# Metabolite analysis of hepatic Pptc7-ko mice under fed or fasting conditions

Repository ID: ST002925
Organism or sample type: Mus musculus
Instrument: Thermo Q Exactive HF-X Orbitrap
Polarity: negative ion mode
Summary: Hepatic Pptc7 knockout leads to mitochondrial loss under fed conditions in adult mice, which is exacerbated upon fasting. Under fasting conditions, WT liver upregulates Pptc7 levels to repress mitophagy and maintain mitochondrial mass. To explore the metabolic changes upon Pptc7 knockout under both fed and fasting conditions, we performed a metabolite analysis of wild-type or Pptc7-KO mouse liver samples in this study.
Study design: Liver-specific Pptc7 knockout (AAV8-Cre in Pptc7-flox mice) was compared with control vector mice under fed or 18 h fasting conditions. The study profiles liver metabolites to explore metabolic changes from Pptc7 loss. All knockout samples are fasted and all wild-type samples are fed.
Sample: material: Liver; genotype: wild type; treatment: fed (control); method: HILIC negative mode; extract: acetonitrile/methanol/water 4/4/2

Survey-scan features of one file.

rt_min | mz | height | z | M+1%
0.03 | 93.0084 | 1.4e6 | - | -
0.03 | 119.9459 | 9.9e5 | - | -
0.04 | 135.9700 | 2.3e6 | - | -
0.05 | 116.0244 | 1.3e6 | - | -
0.05 | 116.9714 | 7.5e5 | - | -
0.08 | 134.0462 | 1.7e6 | - | -
0.11 | 231.9431 | 7.3e5 | - | -
0.13 | 134.0462 | 1.6e6 | - | -
0.15 | 140.9076 | 9.4e5 | - | -
0.15 | 146.8497 | 9.3e5 | - | -
0.15 | 232.6942 | 7.8e5 | - | -
0.15 | 154.8759 | 7.4e5 | - | -
0.19 | 248.9729 | 1.5e6 | - | -
0.19 | 126.9041 | 6.2e5 | - | -
0.21 | 223.0195 | 3.0e6 | 1 | 8
0.21 | 116.0244 | 1.6e6 | - | -
0.22 | 94.9796 | 3.7e6 | - | -
0.22 | 114.9352 | 2.4e6 | - | -
0.22 | 119.9459 | 1.3e6 | - | -
0.22 | 116.9714 | 9.0e5 | - | -
0.30 | 336.9094 | 1.8e6 | - | -
0.30 | 375.8938 | 1.4e6 | - | -
0.30 | 116.9334 | 1.1e6 | - | -
0.30 | 146.9075 | 7.3e5 | - | -
0.34 | 91.0291 | 1.0e6 | - | -
0.34 | 140.9852 | 6.0e5 | - | -
0.36 | 521.2653 | 2.7e6 | 1 | 32
0.36 | 134.0462 | 1.6e6 | - | -
0.36 | 384.1815 | 1.0e6 | 1 | 29
0.36 | 401.1714 | 5.9e5 | - | -
0.36 | 370.2020 | 2.0e6 | 1 | 20
0.36 | 486.1913 | 1.2e6 | 1 | 26
0.36 | 159.9644 | 7.2e5 | - | -
0.38 | 244.9077 | 9.0e5 | - | -
0.39 | 285.1164 | 1.4e6 | - | -
0.39 | 246.9050 | 9.1e5 | - | -
0.40 | 156.9976 | 2.0e6 | - | -
0.40 | 421.2265 | 1.7e6 | - | -
0.40 | 353.2119 | 1.2e6 | - | -
0.40 | 417.0223 | 7.3e5 | - | -
0.41 | 344.0484 | 1.9e6 | - | -
0.41 | 379.2158 | 1.8e6 | - | -
0.41 | 353.0096 | 7.6e5 | - | -
0.41 | 420.0470 | 6.3e5 | - | -
0.42 | 321.2103 | 5.3e6 | - | -
0.42 | 493.2628 | 3.9e6 | 1 | 28
0.42 | 330.0670 | 1.1e6 | - | -
0.42 | 273.0438 | 1.1e6 | - | -
0.42 | 221.0849 | 8.0e5 | - | -
0.43 | 493.3355 | 5.2e6 | - | -
0.43 | 328.0539 | 3.3e6 | - | -
0.43 | 550.2816 | 2.6e6 | - | -
0.43 | 551.3052 | 1.6e6 | - | -
0.43 | 238.0716 | 1.5e6 | - | -
0.43 | 314.0901 | 1.4e6 | - | -
0.43 | 509.2572 | 1.3e6 | 1 | 32
0.43 | 404.0696 | 1.3e6 | - | -
0.44 | 461.2731 | 2.6e6 | - | -
0.44 | 491.3195 | 2.4e6 | - | -
0.44 | 244.8968 | 2.1e6 | - | -
0.44 | 279.1624 | 9.3e5 | - | -
0.44 | 435.2041 | 8.2e5 | - | -
0.44 | 527.3048 | 6.1e5 | - | -
0.45 | 312.0773 | 4.4e6 | - | -
0.45 | 464.2681 | 2.3e6 | - | -
0.45 | 437.2573 | 2.0e6 | - | -
0.45 | 224.0559 | 1.5e6 | - | -
0.45 | 91.0291 | 9.3e5 | - | -
0.46 | 254.9607 | 5.5e6 | - | -
0.46 | 409.2261 | 5.4e6 | - | -
0.46 | 156.9899 | 3.8e6 | - | -
0.46 | 124.0006 | 3.7e6 | - | -
0.46 | 313.0786 | 3.2e6 | - | -
0.46 | 723.5204 | 3.2e6 | - | -
0.46 | 675.5204 | 2.8e6 | 1 | 42
0.46 | 484.3098 | 2.4e6 | - | -
0.46 | 699.5200 | 2.1e6 | - | -
0.46 | 483.3152 | 1.9e6 | - | -
0.46 | 446.2579 | 1.8e6 | - | -
0.46 | 651.5206 | 1.8e6 | - | -
0.46 | 315.9268 | 1.6e6 | - | -
0.46 | 335.0591 | 1.5e6 | - | -
0.46 | 167.9310 | 1.3e6 | - | -
0.46 | 316.9236 | 1.2e6 | - | -
0.46 | 148.9692 | 1.1e6 | - | -
0.46 | 217.8777 | 9.5e5 | - | -
0.46 | 147.9620 | 7.4e5 | - | -
0.47 | 459.3266 | 4.8e6 | - | -
0.47 | 479.2832 | 3.6e6 | 1 | 28
0.47 | 456.2788 | 3.3e6 | - | -
0.47 | 602.4818 | 3.2e6 | - | -
0.47 | 572.4348 | 2.5e6 | - | -
0.47 | 586.4510 | 2.4e6 | 1 | 38
0.47 | 521.2651 | 2.2e6 | 1 | 32
0.47 | 91.0210 | 2.0e6 | - | -
0.47 | 509.3302 | 1.8e6 | - | -
0.47 | 209.9484 | 1.8e6 | - | -
0.47 | 136.9902 | 1.4e6 | - | -
0.47 | 495.3136 | 1.2e6 | - | -
0.47 | 360.0074 | 1.2e6 | - | -
0.47 | 149.0086 | 1.2e6 | - | -
0.47 | 137.9856 | 1.1e6 | - | -
0.47 | 381.9376 | 9.6e5 | - | -
0.47 | 507.3145 | 7.5e5 | - | -
0.47 | 132.8668 | 6.4e5 | - | -
0.47 | 235.9531 | 4.0e6 | - | -
0.47 | 428.2473 | 3.1e6 | - | -
0.47 | 162.9815 | 3.1e6 | - | -
0.47 | 156.0004 | 2.9e6 | - | -
0.47 | 298.0611 | 2.9e6 | - | -
0.47 | 430.2631 | 2.6e6 | - | -
0.47 | 135.9700 | 2.6e6 | - | -
0.47 | 589.4334 | 2.2e6 | - | -
0.47 | 466.2852 | 1.9e6 | - | -
0.47 | 158.9382 | 1.4e6 | - | -
0.47 | 241.0561 | 9.8e5 | - | -
0.48 | 632.4927 | 5.1e6 | - | -
0.48 | 495.2778 | 3.8e6 | 1 | 39
0.48 | 344.0295 | 3.3e6 | - | -
0.48 | 630.4823 | 3.0e6 | 1 | 46
0.48 | 567.2997 | 2.9e6 | - | -
0.48 | 511.2731 | 2.9e6 | - | -
0.48 | 333.1523 | 2.8e6 | - | -
0.48 | 319.9756 | 2.7e6 | - | -
0.48 | 253.0890 | 1.6e6 | - | -
0.48 | 281.1423 | 1.4e6 | - | -
0.48 | 303.9786 | 1.2e6 | - | -
0.48 | 204.9806 | 9.9e5 | - | -
0.48 | 147.0793 | 8.2e5 | - | -
0.48 | 462.2522 | 8.0e5 | - | -
0.48 | 512.7835 | 6.1e5 | - | -
0.48 | 235.9733 | 6.0e5 | - | -
0.49 | 303.1999 | 5.1e6 | - | -
0.49 | 358.2121 | 4.1e6 | - | -
0.49 | 289.1780 | 3.2e6 | - | -
0.49 | 543.2964 | 3.0e6 | - | -
0.49 | 349.9830 | 2.9e6 | - | -
0.49 | 420.2494 | 2.8e6 | - | -
0.49 | 572.8054 | 1.8e6 | - | -
0.49 | 408.2061 | 1.7e6 | - | -
0.49 | 240.0589 | 1.7e6 | - | -
0.49 | 117.9276 | 1.3e6 | - | -
0.49 | 144.0479 | 1.2e6 | - | -
0.50 | 96.9590 | 5.4e6 | - | -
0.50 | 134.0060 | 5.2e6 | - | -
0.50 | 413.1992 | 4.3e6 | - | -
0.50 | 197.0966 | 3.6e6 | - | -
0.50 | 293.9534 | 2.8e6 | - | -
0.50 | 174.9539 | 2.8e6 | - | -
0.50 | 367.2848 | 2.4e6 | - | -
0.50 | 220.0829 | 1.8e6 | - | -
0.50 | 204.0879 | 1.4e6 | - | -
0.50 | 283.9911 | 1.2e6 | - | -
0.50 | 155.9460 | 1.1e6 | - | -
0.51 | 276.0696 | 5.1e6 | - | -
0.51 | 173.9567 | 4.2e6 | - | -
0.51 | 289.6424 | 3.2e6 | - | -
0.51 | 84.9501 | 3.2e6 | - | -
0.51 | 268.0142 | 2.9e6 | - | -
0.51 | 339.2534 | 2.5e6 | - | -
0.51 | 245.9732 | 2.3e6 | - | -
0.51 | 128.0707 | 2.3e6 | - | -
0.51 | 290.2777 | 1.9e6 | - | -
0.51 | 166.9776 | 1.9e6 | - | -
0.51 | 107.0491 | 1.8e6 | - | -
0.51 | 163.0757 | 1.0e6 | - | -
0.51 | 121.0284 | 7.5e5 | - | -
0.52 | 412.2536 | 5.2e6 | - | -
0.52 | 195.1384 | 4.9e6 | - | -
0.52 | 399.2202 | 4.9e6 | - | -
0.52 | 715.4203 | 4.7e6 | - | -
0.52 | 658.5151 | 4.3e6 | - | -
0.52 | 449.1737 | 4.0e6 | - | -
0.52 | 383.2205 | 4.0e6 | - | -
0.52 | 395.2587 | 3.2e6 | - | -
0.52 | 416.2837 | 2.7e6 | - | -
0.52 | 460.2528 | 2.4e6 | - | -
0.52 | 247.0103 | 2.1e6 | - | -
0.52 | 374.9388 | 1.7e6 | - | -
0.52 | 123.9010 | 1.6e6 | - | -
0.53 | 302.8906 | 3.1e6 | - | -
0.53 | 458.2370 | 2.1e6 | - | -
0.53 | 135.9886 | 1.2e6 | - | -
0.53 | 79.9562 | 1.2e6 | - | -
0.53 | 375.2207 | 5.1e6 | - | -
0.53 | 351.2203 | 4.9e6 | - | -
0.53 | 395.2909 | 4.7e6 | - | -
0.53 | 278.9304 | 4.6e6 | - | -
0.53 | 377.2360 | 4.4e6 | - | -
0.53 | 241.2169 | 4.0e6 | - | -
0.53 | 406.2060 | 3.8e6 | - | -
0.53 | 380.1896 | 3.2e6 | - | -
0.53 | 605.4571 | 2.2e6 | - | -
0.54 | 273.6914 | 5.1e6 | - | -
0.54 | 342.1740 | 4.5e6 | - | -
0.54 | 669.4370 | 3.5e6 | - | -
0.54 | 274.2745 | 2.9e6 | - | -
0.54 | 394.1692 | 2.7e6 | - | -
0.54 | 559.4720 | 2.2e6 | - | -
0.54 | 274.2836 | 2.0e6 | - | -
